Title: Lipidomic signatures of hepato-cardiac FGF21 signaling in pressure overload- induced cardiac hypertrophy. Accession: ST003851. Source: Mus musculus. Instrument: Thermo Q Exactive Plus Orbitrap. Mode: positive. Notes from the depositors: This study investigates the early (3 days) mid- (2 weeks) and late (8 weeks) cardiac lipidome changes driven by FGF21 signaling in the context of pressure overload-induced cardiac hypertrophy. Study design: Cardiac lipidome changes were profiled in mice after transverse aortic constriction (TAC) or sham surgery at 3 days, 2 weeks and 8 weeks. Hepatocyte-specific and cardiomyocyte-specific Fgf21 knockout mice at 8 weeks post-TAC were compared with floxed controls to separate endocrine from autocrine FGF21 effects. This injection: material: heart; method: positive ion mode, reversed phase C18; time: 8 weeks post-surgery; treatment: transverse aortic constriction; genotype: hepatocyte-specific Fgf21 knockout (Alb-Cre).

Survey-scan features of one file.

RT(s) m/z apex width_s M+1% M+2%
894 183.1573 6.6e5 20 - -
894 310.2125 6.3e5 16 - -
896 193.1611 6.1e5 22 - -
900 209.1761 6.9e5 41 - -
901 223.1553 6.9e5 11 - -
903 178.1076 9.1e5 127 - -
903 154.1421 7.5e5 371 - -
903 284.1968 7.0e5 29 - -
903 170.1371 6.7e5 34 - -
905 185.2014 7.0e5 96 - -
907 307.2128 7.9e5 74 - -
911 617.4673 9.6e5 359 - -
911 238.1438 7.9e5 368 - -
911 269.1761 7.7e5 78 - -
911 200.1838 7.6e5 190 - -
911 216.1344 7.3e5 22 - -
912 335.2441 7.3e5 36 - -
912 571.4148 6.9e5 68 - -
912 307.2492 6.4e5 68 - -
912 280.2382 6.1e5 18 - -
914 262.2027 7.7e5 13 - -
916 268.2382 8.0e5 25 - -
923 800.7252 1.1e6 22 - -
923 183.1212 7.5e5 40 - -
923 185.2014 7.3e5 16 - -
923 197.2015 6.4e5 32 - -
925 238.2025 1.1e6 380 - -
925 285.3344 1.1e6 133 - -
925 186.1279 9.2e5 119 - -
925 310.2239 8.4e5 29 - -
925 293.1859 7.8e5 242 - -
925 321.2536 7.7e5 126 - -
925 284.1968 7.5e5 18 - -
925 284.2524 6.8e5 21 - -
932 793.5725 7.9e5 54 - -
934 162.1125 1.2e6 23 - -
936 212.1476 9.2e5 173 - -
937 304.2020 8.1e5 141 - -
937 275.1754 7.2e5 18 - -
939 207.1605 1.2e6 269 - -
939 228.1786 1.1e6 359 - -
939 276.2262 9.9e5 25 - -
939 224.1837 9.3e5 118 - -
939 396.3322 8.5e5 16 - -
939 262.2027 8.3e5 37 - -
939 254.1499 8.2e5 209 - -
939 284.2121 7.9e5 27 - -
939 178.0864 7.7e5 23 - -
939 228.1344 7.1e5 59 - -
941 259.1653 8.6e5 37 - -
941 157.1700 8.5e5 156 - -
941 208.1698 8.0e5 191 - -
941 293.2452 7.7e5 12 - -
941 236.2121 7.5e5 72 - -
953 193.1450 9.6e5 340 - -
953 152.1265 8.2e5 20 - -
953 284.2524 7.8e5 55 - -
955 266.1975 9.5e5 520 - -
955 187.1232 7.4e5 19 - -
957 310.2239 7.8e5 66 - -
957 233.1287 7.0e5 34 - -
957 242.1499 6.8e5 18 - -
959 793.5724 6.7e5 14 - -
960 197.2015 6.8e5 9 - -
968 178.1076 8.8e5 172 - -
969 238.1439 9.7e5 164 - -
969 315.2543 8.0e5 12 - -
969 236.2121 7.5e5 59 - -
969 284.1969 7.4e5 27 - -
969 297.2288 6.8e5 16 - -
969 482.4056 6.6e5 27 - -
969 793.5727 6.6e5 14 - -
969 224.1868 6.5e5 22 - -
969 280.2212 6.5e5 18 - -
969 209.1761 6.2e5 22 - -
971 152.1436 7.3e5 38 - -
971 197.1844 6.9e5 41 - -
971 305.2449 6.9e5 16 - -
971 272.2121 6.1e5 20 - -
973 295.2492 7.7e5 60 - -
973 214.1914 6.0e5 27 - -
977 285.2173 5.8e5 16 - -
980 268.2383 6.7e5 11 - -
984 262.1550 8.4e5 113 - -
984 157.0973 6.9e5 37 - -
984 265.1659 6.5e5 30 - -
984 257.1496 6.5e5 23 - -
984 205.1615 6.2e5 12 - -
985 152.1265 5.9e5 21 - -
987 308.1969 7.7e5 21 - -
987 285.3344 7.6e5 18 - -
996 159.1211 6.6e5 25 - -
998 193.0974 7.2e5 29 - -
998 159.1130 7.0e5 12 - -
1000 163.1079 7.3e5 12 - -
1000 272.1758 6.6e5 11 - -
1000 158.1370 6.5e5 9 - -
1000 924.6479 6.0e5 16 - -
1002 236.1949 7.2e5 25 - -
1005 285.2174 6.3e5 27 - -
1007 242.1499 7.6e5 37 - -
1007 272.1970 6.6e5 50 - -
1009 348.2952 6.0e5 14 - -
1010 280.2212 6.7e5 44 - -
1012 285.3345 7.5e5 29 - -
1012 263.1947 6.3e5 20 - -
1014 173.1077 7.1e5 45 - -
1014 238.1994 6.9e5 37 - -
1014 171.1130 6.1e5 14 - -
1016 209.1762 7.1e5 57 - -
1016 313.2122 6.6e5 46 - -
1016 308.1969 6.5e5 25 - -
1016 180.1579 5.8e5 18 - -
1025 222.1678 1.2e6 9 - -
1025 233.1287 7.0e5 27 - -
1025 197.1845 6.9e5 36 - -
1026 340.3939 6.3e5 32 - -
1026 269.1496 6.0e5 34 - -
1034 305.2450 7.7e5 32 - -
1035 249.1791 9.2e5 333 - -
1035 284.1970 7.2e5 46 - -
1037 369.4286 8.2e5 71 - -
1039 159.1130 6.4e5 32 - -
1042 236.1867 1.2e6 99 - -
1042 310.2125 6.2e5 32 - -
1044 256.1656 6.9e5 16 - -
1048 157.0973 7.3e5 39 - -
1050 396.3322 7.3e5 94 - -
1051 208.1698 8.9e5 178 - -
1051 280.2212 7.7e5 18 - -
1051 270.1965 6.1e5 12 - -
1053 169.0973 1.2e6 336 - -
1053 924.6481 5.7e5 12 - -
1055 284.2122 7.7e5 66 - -
1055 272.1758 7.2e5 23 - -
1055 202.1077 6.7e5 39 - -
1058 272.1970 7.9e5 35 - -
1058 265.1659 6.9e5 14 - -
1058 348.2951 6.8e5 28 - -
1060 256.1657 7.6e5 39 - -
1062 223.1553 8.0e5 124 - -
1062 159.1130 6.9e5 32 - -
1062 152.1265 6.6e5 16 - -
1062 263.1391 6.4e5 28 - -
1064 228.1344 8.3e5 105 - -
1064 305.2224 7.6e5 9 - -
1064 152.1436 6.9e5 14 - -
1064 197.1844 6.8e5 19 - -
1065 242.1500 7.6e5 41 - -
1065 280.2382 6.4e5 30 - -
1069 269.1496 7.7e5 16 - -
1069 297.2288 6.6e5 16 - -
1069 310.2125 6.6e5 27 - -
1069 272.2121 5.9e5 12 - -
1071 187.1232 8.3e5 162 - -
1071 183.1573 7.3e5 76 - -
1076 880.6216 1.0e6 361 - -
1076 266.1976 6.9e5 12 - -
1076 265.1660 6.6e5 30 - -
1078 257.1496 7.9e5 67 - -
1088 293.1859 1.1e6 192 - -
1088 482.4057 8.1e5 28 - -
1088 236.1397 7.1e5 35 - -
1088 305.2223 6.9e5 18 - -
1090 284.2122 6.8e5 37 - -
1092 272.1969 8.1e5 39 - -
1092 159.1211 6.9e5 37 - -
1094 224.1837 9.4e5 16 - -
1094 160.0970 8.3e5 160 - -
1094 305.2450 8.2e5 21 - -
1094 238.1994 7.7e5 92 - -
1094 236.2122 7.5e5 91 - -
1094 189.1026 7.1e5 11 - -
1095 308.1969 8.7e5 66 - -
1095 228.1344 6.9e5 41 - -
1097 193.0974 8.6e5 126 - -
1099 157.0973 7.4e5 36 - -
1105 261.1234 1.2e6 346 - -
1105 285.2173 7.3e5 14 - -
1106 154.0865 1.1e6 361 - -
1106 558.4028 7.5e5 50 - -
1108 222.1678 1.2e6 12 - -
1108 159.1130 6.6e5 21 - -
1110 529.3679 7.2e5 27 - -
1110 242.1499 6.9e5 27 - -
1110 202.1803 6.5e5 16 - -
1112 245.1942 9.8e5 192 - -
1112 266.1976 6.6e5 11 - -
1113 298.2125 6.5e5 30 - -
1115 220.1335 9.6e5 210 - -
1115 168.1215 7.8e5 36 - -
1115 233.1287 7.6e5 89 - -
1115 209.1843 7.5e5 16 - -
1117 203.1183 1.1e6 253 - -
1117 178.0865 7.7e5 156 - -
1119 220.1891 1.1e6 378 - -
1119 317.2450 1.1e6 253 - -
1119 396.3323 9.3e5 73 - -
1119 573.4410 9.1e5 255 - -
1119 285.3344 7.9e5 7 - -
1119 348.2951 7.8e5 46 - -
1119 236.1397 7.4e5 25 - -
1119 322.2239 7.0e5 11 - -
1119 263.1391 6.5e5 26 - -
1121 236.1950 9.5e5 75 - -
1121 183.1213 9.3e5 176 - -
1122 305.2223 7.3e5 16 - -
1122 529.4147 6.1e5 7 - -
1124 283.2016 1.2e6 349 - -
1124 213.1680 9.8e5 194 - -
1124 793.5725 7.4e5 12 - -
1124 702.6236 6.3e5 10 - -
1126 253.2103 9.7e5 359 - -
1126 154.1422 8.7e5 194 - -
1127 291.2373 7.8e5 36 - -
1129 319.2606 1.2e6 288 - -
1129 176.0709 1.1e6 365 - -
1129 238.1074 9.9e5 355 - -
1129 571.4148 9.9e5 206 - -
1129 155.1545 8.4e5 124 - -
1129 330.2653 6.8e5 21 - -
1131 266.1387 1.2e6 357 - -
1131 251.1391 1.1e6 291 - -
1131 170.1653 1.0e6 350 - -
1131 924.6475 6.7e5 28 - -
1133 283.2380 9.5e5 298 - -
1133 214.1188 8.1e5 19 - -
1133 308.1969 7.9e5 27 - -
1135 321.2537 1.2e6 186 - -
1135 291.2067 1.1e6 367 - -
1135 307.2016 1.1e6 340 - -
1135 310.2239 1.0e6 119 - -
1135 163.0868 1.0e6 183 - -
1135 253.2274 1.0e6 369 - -
1135 188.1647 9.7e5 167 - -
1136 294.1812 1.2e6 341 - -
1136 320.2809 1.2e6 277 - -
1136 271.1652 1.1e6 349 - -
1138 276.1707 1.2e6 225 - -
1138 224.1838 1.1e6 15 - -
1138 220.1527 1.1e6 364 - -
1140 346.2966 1.2e6 152 - -
1140 245.1761 1.2e6 14 - -
1140 369.4285 1.2e6 10 - -
1140 307.2128 1.1e6 231 - -
1140 332.2332 1.1e6 12 - -
1140 293.1972 1.0e6 304 - -
1140 209.1399 1.0e6 15 - -
1140 262.1551 1.0e6 152 - -
1141 321.2285 1.2e6 12 - -
1141 285.2073 1.2e6 17 - -
1141 316.2020 1.1e6 12 - -
1141 171.1130 9.9e5 25 - -
1143 210.1239 9.4e5 30 - -
